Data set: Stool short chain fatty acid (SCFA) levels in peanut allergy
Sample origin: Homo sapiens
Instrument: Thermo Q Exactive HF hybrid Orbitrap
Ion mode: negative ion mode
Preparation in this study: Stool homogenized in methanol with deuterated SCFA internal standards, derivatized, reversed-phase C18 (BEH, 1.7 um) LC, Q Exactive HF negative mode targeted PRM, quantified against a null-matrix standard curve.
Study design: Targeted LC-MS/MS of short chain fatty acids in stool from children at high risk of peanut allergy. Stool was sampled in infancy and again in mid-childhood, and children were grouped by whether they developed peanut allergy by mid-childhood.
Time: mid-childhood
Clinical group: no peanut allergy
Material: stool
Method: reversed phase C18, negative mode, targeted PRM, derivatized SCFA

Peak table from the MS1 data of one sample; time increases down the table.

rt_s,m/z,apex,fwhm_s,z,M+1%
398,284.9324,7.5e3,16,-,-
398,235.9625,5.7e3,14,-,-
398,155.0706,5.5e3,7,-,-
398,411.8555,7.2e3,19,-,-
398,188.8872,5.4e3,6,-,-
398,189.0165,5.4e3,4,-,-
399,211.0462,9.2e3,3,-,-
399,377.9515,6.2e3,3,-,-
399,309.9639,2.1e4,3,-,-
399,277.0674,9.3e3,13,-,-
399,269.0461,8.4e3,2,-,-
399,184.8892,6.3e3,4,-,-
399,255.0109,5.9e3,2,-,-
399,243.1240,5.4e3,4,-,-
399,302.0788,1.9e4,4,-,-
399,188.1005,1.5e4,16,-,-
399,249.0315,8.1e3,8,-,-
399,299.9351,7.7e3,3,-,-
399,348.0844,7.3e3,3,-,-
400,196.9466,1.1e4,58,-,-
400,180.8127,8.7e3,15,-,-
400,156.8945,7.8e3,42,-,-
400,362.9417,7.3e3,15,-,-
400,181.9264,6.5e3,61,-,-
400,216.9371,5.1e3,9,-,-
400,365.8899,1.0e4,6,-,-
400,420.8604,7.6e3,62,-,-
400,475.8607,6.6e3,12,-,-
400,354.8963,6.2e3,5,-,-
400,360.9750,5.5e3,37,-,-
400,482.8127,5.4e3,7,-,-
400,240.9031,5.3e3,7,-,-
400,392.8704,5.1e3,9,-,-
400,299.1154,1.5e4,3,-,-
400,193.9264,6.4e3,47,-,-
401,377.8582,5.7e3,4,-,-
401,358.1528,2.6e4,2,1,24
401,336.0789,5.7e3,2,-,-
402,174.9155,1.7e4,3,-,-
402,228.9029,8.1e3,20,-,-
402,276.9226,6.8e3,21,-,-
402,318.9527,6.6e3,16,-,-
402,363.8765,5.5e3,2,-,-
402,334.0818,1.8e4,2,-,-
402,344.1105,1.7e4,3,-,-
402,412.0983,9.5e3,2,-,-
402,282.8802,5.5e3,2,-,-
402,174.9966,2.3e4,7,-,-
402,235.9905,1.5e4,7,-,-
402,402.1173,1.1e4,3,-,-
402,309.8801,5.4e3,9,-,-
402,196.9435,5.3e3,21,-,-
402,361.1009,1.0e4,2,-,-
402,228.9636,6.5e3,12,-,-
402,232.9869,6.0e3,9,-,-
403,355.8939,7.2e3,22,-,-
403,168.9056,6.3e3,6,-,-
403,199.0973,5.5e3,9,-,-
403,250.0836,7.6e3,1,-,-
403,250.8878,6.7e3,19,-,-
403,209.9189,5.5e3,15,-,-
403,289.8908,5.3e3,3,-,-
403,473.1548,1.5e4,2,-,-
403,352.1269,1.4e4,2,-,-
403,238.0471,1.1e4,4,-,-
403,413.0173,9.8e3,2,-,-
403,220.0727,8.7e3,2,-,-
403,189.0165,7.9e3,2,-,-
403,243.0108,6.7e3,8,-,-
403,227.9669,6.1e3,15,-,-
403,492.8066,6.0e3,31,-,-
403,166.9427,5.4e3,7,-,-
403,168.9233,2.3e4,68,-,-
403,423.2008,1.9e4,4,-,-
403,395.9092,1.4e4,66,-,-
403,181.0159,1.2e4,7,-,-
403,207.9842,6.7e3,7,-,-
403,201.1130,6.6e3,1,-,-
403,450.0753,5.2e3,3,-,-
403,167.0708,5.1e3,10,-,-
404,186.9336,7.3e3,2,-,-
404,231.9556,5.7e3,6,-,-
404,424.2053,9.0e3,3,-,-
404,326.8550,7.3e3,36,-,-
404,180.9121,5.5e3,10,-,-
404,422.2087,2.0e4,3,-,-
404,385.2241,8.6e3,4,-,-
404,325.9069,5.4e3,8,-,-
405,386.2320,3.3e4,3,1,23
405,290.9496,5.3e3,17,-,-
405,427.1526,6.3e3,2,-,-
405,151.0117,5.8e3,9,-,-
405,433.2409,9.6e3,3,-,-
405,423.8438,5.5e3,6,-,-
405,413.1719,1.1e4,2,-,-
405,292.1309,6.9e3,3,-,-
405,354.8970,6.0e3,5,-,-
405,363.8894,5.8e3,7,-,-
405,364.1571,5.7e3,2,-,-
405,250.8844,5.5e3,3,-,-
406,365.8898,7.6e3,2,-,-
406,271.0505,5.3e3,6,-,-
406,187.8884,5.5e3,6,-,-
406,274.9607,6.9e3,12,-,-
406,302.0900,5.5e3,2,-,-
406,237.9078,5.1e3,5,-,-
406,345.1250,1.9e4,5,-,-
406,318.1058,9.4e3,5,-,-
406,319.1053,9.1e3,3,-,-
407,235.8616,1.5e4,9,-,-
407,421.8431,6.8e3,6,-,-
407,226.9008,6.4e3,9,-,-
407,158.0145,6.3e3,5,-,-
407,350.1168,6.0e3,4,-,-
407,173.9257,5.2e3,7,-,-
407,364.2000,9.5e3,3,-,-
407,243.1240,6.3e3,4,-,-
407,193.9263,6.1e3,2,-,-
407,447.9103,5.6e3,14,-,-
407,197.0428,5.2e3,3,-,-
407,215.0097,2.6e4,4,-,-
407,183.9127,6.5e3,19,-,-
408,482.8126,6.0e3,7,-,-
408,168.9197,5.5e3,16,-,-
408,360.1402,9.2e3,2,-,-
408,357.1212,7.9e3,2,-,-
408,299.0829,7.5e3,3,-,-
408,154.9275,5.6e3,4,-,-
408,380.9237,5.2e3,2,-,-
409,180.8125,9.1e3,9,-,-
409,204.9367,6.7e3,22,-,-
409,469.9140,6.1e3,4,-,-
409,418.8468,6.0e3,4,-,-
409,207.9845,5.6e3,3,-,-
409,487.1706,3.3e4,3,1,22
409,236.0870,2.0e4,3,-,-
409,165.0299,9.8e3,3,-,-
409,168.9056,7.7e3,4,-,-
409,237.9562,5.8e3,9,-,-
410,232.9870,5.2e3,3,-,-
410,323.9098,6.0e3,16,-,-
410,199.8992,1.1e4,3,-,-
410,296.0642,9.1e3,2,-,-
410,228.9942,6.7e3,17,-,-
411,213.1573,3.0e4,1,-,-
411,325.1180,3.0e4,3,-,-
411,233.0681,2.6e4,3,-,-
411,279.1103,2.3e4,3,-,-
411,279.0739,1.7e4,3,-,-
411,269.0452,6.2e3,2,-,-
411,356.1372,1.2e4,2,-,-
411,242.8764,7.5e3,7,-,-
411,295.8822,7.0e3,41,-,-
411,173.1179,6.9e3,12,-,-
411,400.9101,6.3e3,17,-,-
411,363.8892,5.6e3,2,-,-
411,297.1535,5.6e3,12,-,-
411,179.9807,5.4e3,2,-,-
411,392.8471,5.2e3,6,-,-
411,317.9517,1.9e4,99,-,-
412,339.9123,1.1e4,5,-,-
412,325.8628,8.5e3,33,-,-
412,207.9850,6.9e3,3,-,-
412,342.9481,1.2e4,9,-,-
412,321.9044,1.1e4,41,-,-
413,339.9664,3.0e4,6,-,-
413,294.9538,1.7e4,31,-,-
413,333.9387,2.4e4,68,-,-
413,349.9954,2.3e4,5,-,-
413,424.0197,2.3e4,5,-,-
413,174.9968,2.8e4,7,-,-
413,311.0815,2.5e4,4,-,-
413,350.9243,1.9e4,3,-,-
413,383.0175,1.3e4,5,-,-
413,359.1038,1.3e4,3,-,-
414,440.1139,3.1e4,3,-,-
414,182.9211,2.5e4,3,-,-
414,296.0891,2.1e4,4,-,-
414,415.9860,2.1e4,5,-,-
414,317.1519,1.7e4,3,-,-
414,405.8774,1.7e4,3,-,-
414,456.8623,1.5e4,2,-,-
414,251.1488,1.4e4,2,-,-
414,169.0915,3.1e4,3,-,-
414,359.0354,2.6e4,5,-,-
414,482.1284,2.5e4,4,-,-
414,354.0327,2.2e4,4,-,-
414,349.0797,2.2e4,4,-,-
414,181.0157,1.2e4,8,-,-
415,317.0252,3.3e4,3,-,-
415,313.0010,3.1e4,3,-,-
415,224.0674,2.6e4,3,-,-
415,487.9853,2.5e4,4,-,-
415,277.0971,2.5e4,5,-,-
415,174.9152,2.1e4,4,-,-
415,159.9787,2.1e4,3,-,-
415,208.0189,2.7e4,2,-,-
415,258.1037,2.4e4,4,-,-
415,252.9970,1.7e4,59,-,-
415,163.9407,1.3e4,13,-,-
415,359.0301,2.4e4,5,-,-
415,286.9703,2.0e4,29,-,-
415,309.8705,1.9e4,4,-,-
415,462.1871,1.5e4,4,-,-
416,211.0917,3.1e4,4,-,-
416,252.0752,2.0e4,5,-,-
416,191.9287,1.4e4,18,-,-
416,275.0940,2.7e4,6,-,-
416,403.8792,1.8e4,4,-,-
416,288.9537,1.6e4,3,-,-
416,165.0663,1.3e4,3,-,-
416,255.9511,1.7e4,67,-,-
416,200.9329,1.5e4,43,-,-
416,159.0656,9.5e3,66,-,-
416,460.1589,1.9e4,3,-,-
416,222.9836,1.6e4,3,-,-
416,187.9414,1.4e4,66,-,-
416,424.8189,1.4e4,4,-,-
416,164.0459,1.3e4,13,-,-
416,154.8978,1.0e4,4,-,-
417,174.9141,2.5e4,6,-,-
417,180.9294,1.4e4,9,-,-
417,417.1537,1.3e4,2,-,-
417,152.0458,1.1e4,4,-,-
417,429.8603,1.0e4,66,-,-
417,181.9372,9.8e3,5,-,-
417,453.1304,9.3e3,2,-,-
417,154.0138,8.5e3,5,-,-
417,298.1048,1.2e4,3,-,-
417,218.9633,9.0e3,8,-,-
417,271.9023,8.2e3,7,-,-
417,352.9958,3.2e4,4,-,-
417,224.9214,2.0e4,66,-,-
417,264.9348,1.7e4,67,-,-
417,342.9669,1.7e4,4,-,-
417,289.9974,1.4e4,2,-,-
417,218.3210,1.3e4,2,-,-
417,257.9193,1.2e4,16,-,-
417,292.1058,1.2e4,3,-,-
417,172.9820,1.0e4,21,-,-
417,363.8700,1.0e4,4,-,-
417,273.9237,9.7e3,23,-,-
417,192.9323,9.1e3,3,-,-
417,342.9481,8.4e3,65,-,-
417,348.8597,7.5e3,1,-,-
417,181.0170,7.4e3,3,-,-
418,215.0095,2.7e4,2,-,-
418,265.8903,1.9e4,66,-,-
418,279.9551,1.4e4,66,-,-
418,250.1452,1.4e4,58,-,-
418,180.8125,1.2e4,3,-,-
418,282.9501,1.2e4,66,-,-
418,211.0804,7.1e3,1,-,-
418,315.8643,6.0e3,6,-,-
418,266.9243,2.8e4,64,-,-
418,304.9639,2.7e4,3,-,-
418,174.9978,1.5e4,3,-,-
418,239.1290,1.3e4,1,-,-
418,294.8855,1.2e4,5,-,-
418,173.1178,7.3e3,20,-,-
418,159.8932,6.4e3,7,-,-
418,254.9418,5.8e3,14,-,-
418,332.9381,1.6e4,3,-,-
418,287.9060,1.0e4,65,-,-
418,287.9993,9.8e3,2,-,-
418,324.8593,9.0e3,64,-,-
418,237.8977,7.9e3,5,-,-
418,242.8760,6.8e3,15,-,-
418,321.0846,6.4e3,2,-,-
418,398.8872,6.0e3,15,-,-
418,306.9616,1.5e4,4,-,-
418,154.9180,1.3e4,54,-,-
419,199.8988,1.2e4,4,-,-
419,155.0455,8.0e3,6,-,-
419,190.8880,6.8e3,27,-,-
419,181.9170,1.2e4,10,-,-
419,229.9373,9.5e3,6,-,-
419,182.9455,8.7e3,26,-,-
419,168.9054,5.9e3,5,-,-
419,363.8763,5.2e3,3,-,-
419,283.9296,5.4e3,4,-,-
420,250.9650,1.3e4,61,-,-
420,174.0015,7.8e3,4,-,-
420,265.9110,7.4e3,23,-,-
420,188.1005,7.3e3,7,-,-
420,162.9818,5.1e3,17,-,-
420,384.0821,1.1e4,2,-,-
420,423.8438,6.8e3,3,-,-
420,169.0864,5.4e3,3,-,-
420,456.8796,5.2e3,2,-,-
420,360.9749,6.2e3,44,-,-
421,241.8827,2.0e4,66,-,-
421,199.8985,9.8e3,4,-,-
421,323.9387,7.0e3,19,-,-
421,379.0903,6.7e3,2,-,-
421,213.0505,5.4e3,2,-,-
421,235.9898,1.5e4,10,-,-
421,213.0556,1.2e4,4,-,-
421,180.8131,5.8e3,2,-,-
421,165.9308,5.7e3,7,-,-
421,180.0410,5.1e3,5,-,-
422,171.0195,7.1e3,21,-,-
422,187.9341,6.8e3,62,-,-
422,210.9286,5.6e3,4,-,-
422,421.8431,5.9e3,17,-,-
422,323.9098,5.6e3,2,-,-
422,482.8126,5.2e3,7,-,-
422,327.9745,1.4e4,49,-,-
422,230.7664,6.9e3,16,-,-
422,384.8630,6.0e3,15,-,-
422,335.1005,5.3e3,1,-,-
423,339.9123,8.8e3,6,-,-
423,234.7616,5.4e3,7,-,-
423,399.9205,1.4e4,67,-,-
423,228.9603,1.0e4,14,-,-
423,357.0695,8.2e3,3,-,-
423,340.0791,7.7e3,2,-,-
423,294.0737,2.5e4,3,-,-
423,199.8985,9.5e3,11,-,-
423,365.8898,6.8e3,3,-,-
423,222.8859,5.7e3,23,-,-
423,434.8738,5.3e3,3,-,-
424,278.9715,6.4e3,6,-,-
424,169.0864,5.7e3,18,-,-
424,290.9496,5.6e3,19,-,-
424,319.0801,3.2e4,3,1,15
424,411.8555,6.2e3,18,-,-
424,252.0628,8.3e3,3,-,-
425,352.0713,6.8e3,2,-,-
425,215.0097,2.2e4,1,-,-
425,248.9190,1.4e4,66,-,-
425,442.1489,1.4e4,2,-,-
425,174.9158,1.1e4,2,-,-
425,332.9227,1.0e4,32,-,-
425,384.0822,9.5e3,2,-,-
425,207.9836,6.5e3,10,-,-
425,237.9077,5.5e3,45,-,-
425,356.9414,6.7e3,20,-,-
425,392.8701,5.3e3,3,-,-
425,159.8932,5.3e3,3,-,-
425,315.8643,5.2e3,9,-,-
426,288.9150,5.6e3,11,-,-
426,343.8677,1.6e4,66,-,-
426,182.8996,6.7e3,19,-,-
426,240.9030,5.9e3,4,-,-
426,220.9128,5.8e3,19,-,-
426,177.9517,5.8e3,9,-,-
426,287.0449,1.0e4,3,-,-
426,223.0283,6.4e3,2,-,-
426,416.8476,6.3e3,53,-,-
426,241.0390,5.9e3,2,-,-
426,352.8727,7.7e3,56,-,-
426,210.9296,5.2e3,3,-,-
427,495.8470,9.7e3,64,-,-
427,232.7640,6.6e3,19,-,-
427,164.8355,5.9e3,8,-,-
427,225.9157,6.8e3,62,-,-
427,168.9233,2.0e4,65,-,-
427,172.9292,1.2e4,51,-,-
427,168.9054,7.0e3,4,-,-
427,235.9625,6.6e3,5,-,-
427,276.9226,6.6e3,31,-,-
427,423.8437,5.7e3,8,-,-
427,226.9005,5.7e3,12,-,-
427,401.8830,5.6e3,2,-,-
427,464.8794,5.5e3,5,-,-
428,235.8616,1.6e4,6,-,-
428,365.8899,8.0e3,2,-,-
428,287.9131,6.5e3,15,-,-
428,151.0117,6.3e3,64,-,-
428,351.9013,8.5e3,13,-,-
428,400.9101,5.8e3,10,-,-
428,180.9121,5.8e3,9,-,-
429,186.9335,5.7e3,13,-,-
429,324.9086,5.3e3,7,-,-
429,392.8703,5.7e3,5,-,-
430,411.8819,5.2e3,6,-,-
430,463.8968,6.6e3,33,-,-
430,362.1478,1.2e4,5,-,-
430,363.8764,6.0e3,3,-,-
430,163.0394,5.1e3,5,-,-
431,420.8604,7.5e3,21,-,-
431,475.8606,6.4e3,21,-,-
431,180.0410,2.4e4,3,-,-
431,162.8384,1.3e4,63,-,-
431,339.9119,1.1e4,16,-,-
431,241.8922,8.6e3,47,-,-
431,209.9189,7.5e3,16,-,-
431,410.0808,5.3e3,2,-,-
432,492.8066,6.5e3,29,-,-
432,354.8965,6.0e3,9,-,-
432,158.0145,5.7e3,6,-,-
432,387.0955,1.0e4,3,-,-
432,409.0774,2.1e4,3,-,-
432,235.9907,1.5e4,8,-,-
432,199.9394,6.4e3,19,-,-
432,179.9807,5.9e3,12,-,-
432,377.0666,9.7e3,3,-,-
432,401.8830,5.3e3,6,-,-
433,199.8991,1.2e4,9,-,-
